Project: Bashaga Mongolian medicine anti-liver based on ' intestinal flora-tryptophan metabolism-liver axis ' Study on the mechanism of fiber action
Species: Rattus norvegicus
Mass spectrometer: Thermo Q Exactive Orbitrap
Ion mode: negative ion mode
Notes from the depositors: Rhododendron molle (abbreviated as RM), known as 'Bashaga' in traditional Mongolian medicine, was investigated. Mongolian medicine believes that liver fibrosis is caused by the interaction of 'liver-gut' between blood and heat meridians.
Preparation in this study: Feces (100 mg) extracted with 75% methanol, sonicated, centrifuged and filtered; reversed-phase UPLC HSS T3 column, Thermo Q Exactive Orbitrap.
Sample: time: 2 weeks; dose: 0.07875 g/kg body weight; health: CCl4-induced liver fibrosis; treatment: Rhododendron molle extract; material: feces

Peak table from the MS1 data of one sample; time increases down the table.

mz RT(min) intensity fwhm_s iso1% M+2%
199.8042 9.02 1.2e6 9 - -
257.2121 9.02 9.5e5 9 17 -
245.8945 9.02 8.6e5 9 - -
563.3433 9.05 9.0e5 9 32 -
342.2648 9.09 1.9e6 11 20 -
100.9322 9.09 6.8e5 43 - -
424.1240 9.09 5.8e5 9 19 -
477.3584 9.09 5.4e5 11 34 -
265.1478 9.12 2.3e6 21 13 5
475.2154 9.16 9.6e5 9 35 -
135.8936 9.16 5.7e5 17 - -
441.3008 9.19 1.5e6 9 - -
269.2122 9.23 6.4e6 9 17 -
100.9322 9.23 7.6e5 9 - -
299.2589 9.30 1.2e8 9 20 2
399.1840 9.30 2.0e7 9 27 4
367.2462 9.30 4.0e6 9 24 -
418.1582 9.30 2.9e6 9 32 30
136.8904 9.30 2.6e6 21 - -
382.1815 9.30 2.4e6 9 25 -
480.3093 9.30 2.2e6 9 28 -
484.1617 9.30 2.0e6 11 23 6
465.3041 9.30 1.8e6 218 - -
563.3431 9.30 1.8e6 9 36 5
424.1238 9.30 1.5e6 9 19 63
460.1007 9.30 1.4e6 9 18 83
117.9274 9.30 1.3e6 32 - -
397.1894 9.30 1.2e6 9 17 -
403.2851 9.30 1.1e6 13 34 -
415.1790 9.30 1.0e6 9 - -
435.2337 9.30 9.6e5 11 27 -
398.1763 9.30 7.6e5 9 - -
354.1869 9.30 6.9e5 9 - -
653.4432 9.30 6.4e5 6 - -
453.3007 9.30 6.2e5 9 - -
446.3268 9.30 5.6e5 9 - -
135.8936 9.34 8.9e5 11 8 -
412.3432 9.34 6.0e5 6 - -
471.3477 9.37 4.8e6 9 32 -
134.8934 9.41 1.0e7 28 - -
353.2121 9.41 2.8e6 9 25 -
543.2782 9.41 8.2e5 6 43 -
568.2176 9.41 5.6e5 9 39 52
391.2854 9.44 6.2e6 9 24 4
491.2106 9.44 1.2e6 7 31 -
128.0089 9.44 8.4e5 86 - -
363.2905 9.48 3.1e6 9 25 -
521.3330 9.55 7.3e5 11 24 -
397.1686 9.62 5.7e6 9 27 -
297.2435 9.62 2.3e6 9 21 -
416.1428 9.62 1.2e6 9 26 31
375.2904 9.62 9.9e5 9 22 -
482.1464 9.62 6.2e5 11 26 -
426.1718 9.62 5.8e5 11 28 -
469.3322 9.66 3.1e6 8 32 -
568.3618 9.66 1.9e6 11 28 8
295.2278 9.66 1.3e6 8 19 -
433.3322 9.69 1.3e6 15 29 -
116.9199 9.69 8.6e5 8 - -
445.3323 9.69 7.4e5 8 32 -
477.3432 9.73 2.5e6 11 27 4
271.2279 9.76 1.0e7 9 17 -
339.2152 9.76 8.4e5 9 17 -
455.3168 9.76 6.4e5 9 27 -
371.1529 9.76 5.9e5 9 - -
265.1478 9.80 7.8e6 19 13 5
136.8905 9.80 1.9e6 13 - -
464.3144 9.80 8.9e5 9 21 -
595.3850 9.84 7.8e5 9 36 -
521.3329 9.84 7.6e5 9 30 -
435.3478 9.91 2.3e6 11 27 5
116.9197 9.91 1.1e6 17 - -
389.3061 9.94 1.1e6 21 26 -
403.2852 9.98 1.1e6 8 22 -
405.3008 10.02 1.2e7 8 26 4
128.0090 10.02 8.9e5 9 - -
505.2262 10.02 8.7e5 8 33 -
427.2828 10.02 5.8e5 8 21 6
117.9274 10.05 1.3e6 28 - -
297.2433 10.05 1.3e6 8 18 -
297.1528 10.05 1.0e6 34 17 5
377.3060 10.09 1.3e6 6 25 -
401.1424 10.09 9.8e5 8 26 -
471.3111 10.09 6.4e5 8 30 -
547.3487 10.12 6.8e5 11 35 -
134.8935 10.16 6.4e6 11 - -
132.9223 10.16 5.7e5 51 - -
128.0089 10.19 1.2e6 15 - -
377.1425 10.23 3.3e6 8 24 3
439.2852 10.23 2.5e6 8 29 -
469.3320 10.23 6.1e5 8 - -
134.8935 10.26 6.8e6 15 - -
271.2279 10.26 6.3e6 9 17 1
136.8905 10.26 2.1e6 34 - -
285.2435 10.30 6.2e6 8 18 -
385.1688 10.30 8.2e5 8 22 -
453.1948 10.30 6.0e5 8 24 -
353.2308 10.30 5.7e5 8 20 14
623.4161 10.33 9.6e5 9 39 -
473.3271 10.33 7.1e5 9 - -
